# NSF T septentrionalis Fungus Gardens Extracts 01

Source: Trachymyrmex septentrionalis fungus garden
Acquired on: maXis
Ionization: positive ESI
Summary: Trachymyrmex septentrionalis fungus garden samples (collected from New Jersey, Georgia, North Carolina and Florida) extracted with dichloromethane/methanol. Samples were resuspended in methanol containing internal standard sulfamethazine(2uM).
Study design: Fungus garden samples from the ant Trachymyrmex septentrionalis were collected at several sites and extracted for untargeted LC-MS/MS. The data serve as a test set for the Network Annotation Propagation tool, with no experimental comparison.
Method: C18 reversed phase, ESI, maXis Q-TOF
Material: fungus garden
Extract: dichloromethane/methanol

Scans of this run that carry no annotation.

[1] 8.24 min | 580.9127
184.054|29%
233.167|45%
271.147|35%
313.208|54%
350.345|29%
391.245|29%
447.291|100%
505.335|34%
563.387|36%
578.524|29%

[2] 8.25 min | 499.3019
181.125|5%
197.078|2%
203.067|3%
203.109|3%
221.078|3%
236.130|18%
237.131|2%
277.081|4%
325.234|3%
499.302|100%

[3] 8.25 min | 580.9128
222.155|76%
246.122|75%
246.982|63%
283.101|66%
329.985|100%
346.979|68%
389.248|69%
409.182|82%
413.138|93%
493.010|93%

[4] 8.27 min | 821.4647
222.886|14%
322.126|14%
337.036|12%
504.324|12%
515.272|16%
555.255|10%
566.365|15%
590.540|12%
700.239|10%
821.465|100%

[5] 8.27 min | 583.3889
207.139|22%
235.131|24%
276.125|30%
278.139|20%
280.151|55%
331.206|21%
422.249|21%
505.325|23%
581.538|45%
583.390|100%

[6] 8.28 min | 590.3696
223.092|15%
262.147|20%
281.157|13%
417.217|12%
530.342|25%
531.344|29%
532.355|16%
587.399|13%
588.344|12%
590.366|100%

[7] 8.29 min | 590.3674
216.095|11%
223.098|13%
234.149|28%
280.155|26%
363.168|9%
418.214|16%
478.243|12%
530.344|42%
531.352|15%
590.368|100%

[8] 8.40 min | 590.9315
234.147|18%
262.138|15%
280.161|25%
291.227|12%
478.246|14%
528.386|15%
530.346|100%
531.341|19%
532.346|15%
588.344|13%

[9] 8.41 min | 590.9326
233.200|23%
280.153|45%
418.217|32%
471.327|21%
478.251|36%
530.344|100%
531.351|57%
533.388|22%
534.303|24%
588.351|27%

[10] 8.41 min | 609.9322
210.075|43%
250.143|43%
256.139|43%
331.209|77%
437.196|41%
447.291|100%
448.296|60%
466.023|41%
505.335|43%
608.344|58%

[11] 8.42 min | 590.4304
233.175|32%
234.147|23%
278.129|26%
281.940|23%
479.213|22%
528.341|22%
530.345|100%
531.355|43%
587.414|72%
588.350|39%

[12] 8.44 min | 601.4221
255.156|28%
313.201|40%
389.249|100%
447.295|86%
505.336|64%
522.390|27%
543.382|78%
563.383|71%
564.381|26%
599.427|26%

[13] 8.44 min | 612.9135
311.103|6%
330.008|6%
334.242|7%
367.223|7%
389.243|6%
447.294|6%
449.300|6%
517.168|5%
609.446|7%
612.913|100%

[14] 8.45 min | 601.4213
331.206|49%
389.256|84%
390.249|43%
431.254|44%
447.286|100%
448.303|46%
505.336|72%
506.333|43%
522.405|48%
543.377|85%

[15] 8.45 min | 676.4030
193.052|20%
246.129|14%
260.169|33%
288.155|19%
306.165|26%
371.150|14%
616.376|78%
617.386|24%
674.367|15%
676.407|100%

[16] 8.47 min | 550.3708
189.124|17%
217.117|21%
235.134|32%
236.138|36%
258.148|100%
276.158|77%
277.171|19%
331.224|18%
336.177|24%
378.229|21%

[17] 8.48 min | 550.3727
217.118|52%
258.146|100%
259.149|27%
276.159|56%
277.162|33%
322.163|25%
323.170|28%
336.185|30%
378.231|51%
548.375|29%

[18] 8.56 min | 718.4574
195.004|100%
239.236|14%
309.135|14%
422.280|16%
523.467|29%
546.310|25%
576.504|22%
607.326|14%
715.448|18%
718.451|96%

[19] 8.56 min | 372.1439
196.084|7%
260.019|72%
261.032|8%
262.023|13%
313.230|7%
314.287|7%
316.082|100%
317.085|27%
318.069|7%
372.144|23%

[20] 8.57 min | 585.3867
207.026|13%
235.129|24%
249.079|11%
271.178|11%
281.134|29%
335.198|22%
380.157|13%
421.258|100%
422.260|13%
525.340|12%

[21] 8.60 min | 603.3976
197.040|9%
301.188|11%
325.205|10%
335.198|11%
407.217|15%
429.289|10%
436.077|11%
491.270|14%
543.380|10%
603.399|100%

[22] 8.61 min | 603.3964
242.104|31%
247.136|16%
251.145|12%
362.211|20%
407.266|15%
409.265|16%
431.254|31%
491.264|24%
543.376|70%
603.397|100%

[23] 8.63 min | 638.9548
233.176|41%
249.915|44%
313.203|61%
389.249|42%
447.291|73%
468.990|32%
505.341|100%
563.365|33%
621.423|53%
635.341|33%

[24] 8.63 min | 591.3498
203.150|16%
235.131|25%
281.140|36%
282.140|22%
286.143|22%
322.166|38%
480.241|20%
531.319|19%
532.335|17%
591.349|100%

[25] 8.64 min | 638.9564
233.171|47%
303.188|39%
314.753|30%
388.228|29%
389.262|52%
447.288|100%
487.332|38%
505.327|72%
563.373|91%
600.437|33%

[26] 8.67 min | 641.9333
264.983|8%
283.117|10%
313.206|9%
332.291|11%
333.216|12%
389.248|16%
447.292|8%
452.295|8%
505.328|8%
641.934|100%

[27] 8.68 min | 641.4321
389.258|4%
410.261|4%
447.294|4%
448.297|6%
478.306|4%
505.357|4%
506.333|4%
563.392|5%
621.410|11%
641.431|100%

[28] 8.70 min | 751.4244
181.088|18%
209.081|18%
237.040|11%
385.140|15%
411.128|37%
455.270|11%
523.253|11%
641.915|12%
712.008|11%
751.419|100%

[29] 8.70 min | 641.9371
276.186|13%
294.201|12%
329.190|11%
331.206|12%
345.311|11%
389.252|10%
447.291|18%
562.362|12%
611.383|10%
641.935|100%

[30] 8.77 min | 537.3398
191.103|37%
208.137|30%
213.077|33%
236.131|41%
254.140|56%
269.141|22%
282.283|29%
296.145|28%
535.327|23%
537.337|100%
